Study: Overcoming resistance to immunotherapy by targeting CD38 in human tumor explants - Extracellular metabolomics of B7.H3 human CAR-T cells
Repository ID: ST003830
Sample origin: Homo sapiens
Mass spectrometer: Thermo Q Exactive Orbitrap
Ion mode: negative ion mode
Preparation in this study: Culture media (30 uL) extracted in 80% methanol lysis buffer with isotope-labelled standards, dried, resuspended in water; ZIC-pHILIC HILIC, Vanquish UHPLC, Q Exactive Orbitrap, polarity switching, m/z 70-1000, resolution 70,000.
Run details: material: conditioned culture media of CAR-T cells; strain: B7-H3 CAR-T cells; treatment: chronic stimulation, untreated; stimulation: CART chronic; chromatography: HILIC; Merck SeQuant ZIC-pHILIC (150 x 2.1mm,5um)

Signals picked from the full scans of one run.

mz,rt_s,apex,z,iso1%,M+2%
147.067,242,3.0e5,-,-,-
162.067,242,3.0e5,-,-,-
216.088,242,3.0e5,-,-,-
150.067,242,2.9e5,-,-,-
177.078,242,2.9e5,-,-,-
214.072,242,2.6e5,-,-,-
160.051,242,2.5e5,-,-,-
194.939,242,2.5e5,-,-,-
169.061,243,1.4e6,1,8,-
152.035,243,6.8e5,-,-,-
429.027,243,3.7e5,-,-,-
246.033,243,2.7e5,-,-,-
127.003,244,1.8e6,1,7,-
124.040,244,5.0e5,-,-,-
122.048,244,2.8e5,-,-,-
241.046,244,2.8e5,-,-,-
597.168,244,2.6e5,-,-,-
179.034,244,2.6e5,-,-,-
212.002,245,2.1e6,1,9,-
115.040,245,1.7e6,1,7,-
589.160,245,1.0e6,1,28,-
186.040,245,5.9e5,-,-,-
533.112,245,3.2e5,-,-,-
211.061,245,2.7e5,-,-,-
108.033,245,2.5e5,-,-,-
437.013,246,2.9e5,-,-,-
245.030,247,2.7e6,-,-,-
247.033,247,6.2e5,-,-,-
479.196,247,5.6e5,-,-,-
222.077,247,5.5e5,-,-,-
486.136,247,3.3e5,-,-,-
183.077,249,2.7e6,1,10,-
249.062,249,2.3e6,1,12,-
230.066,249,1.6e6,1,11,-
181.995,249,6.2e5,-,-,-
135.031,249,3.3e5,-,-,-
383.091,249,3.1e5,-,-,-
158.045,250,8.4e5,-,-,-
196.025,250,3.1e5,-,-,-
159.029,250,3.0e5,-,-,-
93.046,251,3.0e5,-,-,-
281.077,251,2.5e5,-,-,-
161.045,252,7.5e5,-,-,-
253.075,252,2.5e5,-,-,-
167.046,253,4.7e5,-,-,-
198.040,253,3.9e5,-,-,-
225.088,254,4.5e5,-,-,-
218.563,254,2.8e5,-,-,-
242.012,255,9.9e5,-,-,-
256.093,255,3.2e5,-,-,-
135.064,255,2.6e5,-,-,-
291.088,257,5.8e5,-,-,-
238.035,257,3.8e5,-,-,-
154.998,258,1.8e6,1,9,-
285.024,258,1.1e6,-,-,-
311.040,258,3.8e5,-,-,-
257.981,258,3.5e5,-,-,-
395.065,258,3.2e5,-,-,-
158.082,258,2.6e5,-,-,-
394.964,259,2.5e6,1,17,9
75.008,259,2.2e6,-,-,-
103.003,259,9.8e5,-,-,-
463.117,259,7.8e5,1,28,-
257.030,259,6.9e5,-,-,-
153.990,259,6.7e5,-,-,-
241.035,259,4.9e5,-,-,-
114.056,259,3.2e5,-,-,-
297.084,259,2.9e5,-,-,-
188.002,259,2.7e5,-,-,-
134.061,260,2.3e6,-,-,-
389.090,260,1.0e6,-,-,-
184.061,260,3.7e5,-,-,-
365.089,260,2.6e5,-,-,-
141.067,261,1.6e6,1,8,-
685.202,261,5.2e5,-,-,-
131.071,261,4.2e5,-,-,-
474.172,262,6.1e5,1,29,-
224.056,262,2.6e5,-,-,-
345.065,265,4.3e5,-,-,-
438.133,266,5.6e5,-,-,-
263.097,266,3.8e5,-,-,-
215.056,266,2.8e5,-,-,-
159.067,266,2.6e5,-,-,-
277.017,267,1.1e6,1,13,-
188.062,267,5.3e5,-,-,-
615.232,267,3.6e5,-,-,-
160.061,267,3.5e5,-,-,-
360.156,267,2.9e5,-,-,-
283.045,267,2.7e5,-,-,-
137.072,268,2.6e6,-,-,-
288.108,268,2.1e6,1,14,-
239.140,268,3.8e5,-,-,-
146.082,268,3.7e5,-,-,-
228.136,268,3.6e5,-,-,-
219.050,268,3.5e5,-,-,-
172.061,269,6.3e5,-,-,-
228.114,269,4.8e5,-,-,-
240.085,269,4.5e5,-,-,-
86.025,269,3.4e5,-,-,-
149.994,269,3.1e5,-,-,-
